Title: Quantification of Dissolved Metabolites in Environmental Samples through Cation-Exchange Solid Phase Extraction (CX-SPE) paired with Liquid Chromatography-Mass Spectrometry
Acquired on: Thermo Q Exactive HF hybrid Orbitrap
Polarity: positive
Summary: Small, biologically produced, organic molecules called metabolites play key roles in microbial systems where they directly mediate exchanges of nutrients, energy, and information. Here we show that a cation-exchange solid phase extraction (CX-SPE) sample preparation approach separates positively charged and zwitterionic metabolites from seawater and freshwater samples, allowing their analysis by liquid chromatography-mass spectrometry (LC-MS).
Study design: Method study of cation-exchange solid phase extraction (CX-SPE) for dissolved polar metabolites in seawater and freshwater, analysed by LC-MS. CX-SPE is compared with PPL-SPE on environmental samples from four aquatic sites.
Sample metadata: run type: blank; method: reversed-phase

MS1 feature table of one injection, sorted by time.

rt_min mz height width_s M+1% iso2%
9.20 233.211 5.0e4 2 - -
9.21 314.233 3.3e5 3 21 -
9.21 195.138 6.0e4 3 - -
9.21 291.157 5.7e4 3 - -
9.21 449.222 5.7e4 4 - -
9.23 453.174 9.8e4 4 - -
9.23 288.254 6.1e4 3 - -
9.24 255.955 5.2e4 32 - -
9.25 222.529 5.5e4 5 - -
9.26 437.044 7.1e4 4 30 -
9.26 413.144 5.2e4 4 - -
9.27 124.042 1.1e5 3 - -
9.27 111.021 3.9e5 12 - -
9.27 253.123 1.1e5 3 - -
9.28 95.050 3.8e5 16 - -
9.28 333.206 4.8e4 3 - -
9.29 102.092 1.8e5 12 - -
9.29 103.038 1.3e5 172 - -
9.29 165.068 1.2e5 446 - -
9.29 415.212 5.9e4 4 - -
9.29 460.270 6.7e4 4 - -
9.31 460.195 1.5e5 4 22 -
9.31 130.522 6.8e4 4 - -
9.31 410.159 4.9e4 4 - -
9.31 181.015 4.9e4 11 - -
9.32 94.546 1.4e5 12 - -
9.32 451.185 1.0e5 5 - -
9.33 167.070 4.8e4 17 - -
9.33 222.529 7.2e4 3 - -
9.33 254.248 4.8e4 4 - -
9.34 124.041 1.2e5 5 - -
9.34 214.253 4.8e4 9 - -
9.34 361.144 5.4e4 4 - -
9.35 222.526 8.4e4 13 - -
9.35 174.027 6.6e4 61 - -
9.36 102.092 1.6e5 3 - -
9.36 498.177 1.3e5 4 27 -
9.36 274.036 7.8e4 4 - -
9.36 288.290 4.9e4 4 - -
9.36 278.248 2.6e5 9 - -
9.36 304.191 1.9e5 4 - -
9.36 200.027 1.1e5 312 - -
9.36 263.546 1.0e5 3 - -
9.36 262.547 9.0e4 3 - -
9.36 332.222 5.8e4 4 - -
9.37 156.991 1.3e5 5 - -
9.37 298.180 7.8e4 3 - -
9.38 418.238 6.5e4 4 - -
9.39 275.104 6.3e4 3 - -
9.40 257.168 1.4e5 9 - -
9.41 176.554 5.8e4 6 - -
9.41 383.061 6.1e4 4 - -
9.42 348.217 3.1e5 3 18 -
9.42 288.254 2.4e5 3 18 14
9.42 170.097 2.0e5 4 - -
9.42 376.249 7.7e4 2 - -
9.43 382.057 2.5e5 5 - -
9.43 124.041 1.2e5 10 - -
9.43 279.251 6.3e4 9 - -
9.44 166.065 1.4e5 398 - -
9.45 301.180 1.9e5 3 18 -
9.45 331.191 5.7e4 8 - -
9.46 392.244 3.0e5 3 27 -
9.46 336.254 6.6e4 16 - -
9.47 111.021 3.7e5 10 - -
9.47 288.290 1.7e5 3 17 -
9.47 453.217 1.3e5 5 27 -
9.47 437.175 1.3e5 4 34 -
9.47 472.213 1.1e5 4 37 -
9.47 397.199 5.2e4 4 - -
9.47 479.216 3.1e5 6 28 -
9.47 488.226 2.9e5 6 28 -
9.47 438.190 1.1e5 5 - -
9.47 164.982 4.9e4 7 - -
9.48 95.050 3.4e5 9 8 -
9.48 102.092 2.0e5 17 - -
9.49 447.200 8.5e4 8 - -
9.49 410.052 8.9e4 4 - -
9.49 135.044 5.5e4 47 - -
9.49 181.015 5.5e4 19 - -
9.50 188.564 3.7e5 18 - -
9.50 436.270 1.4e5 3 29 -
9.50 410.160 7.8e4 4 - -
9.50 183.989 5.7e4 4 - -
9.51 102.027 8.0e4 3 - -
9.51 332.041 5.6e4 4 - -
9.51 265.180 8.3e4 4 - -
9.52 480.296 8.7e4 3 - -
9.52 94.547 7.4e4 3 - -
9.53 156.991 1.4e5 48 - -
9.53 209.077 1.2e5 22 - -
9.55 524.323 7.9e4 2 - -
9.55 211.169 5.2e4 13 - -
9.56 315.196 1.4e5 4 23 -
9.56 197.537 9.7e4 2 - -
9.56 430.202 2.2e5 4 35 -
9.56 568.349 9.0e4 2 - -
9.56 380.078 7.0e4 3 - -
9.56 246.578 4.8e4 4 - -
9.57 223.064 1.8e5 4 - -
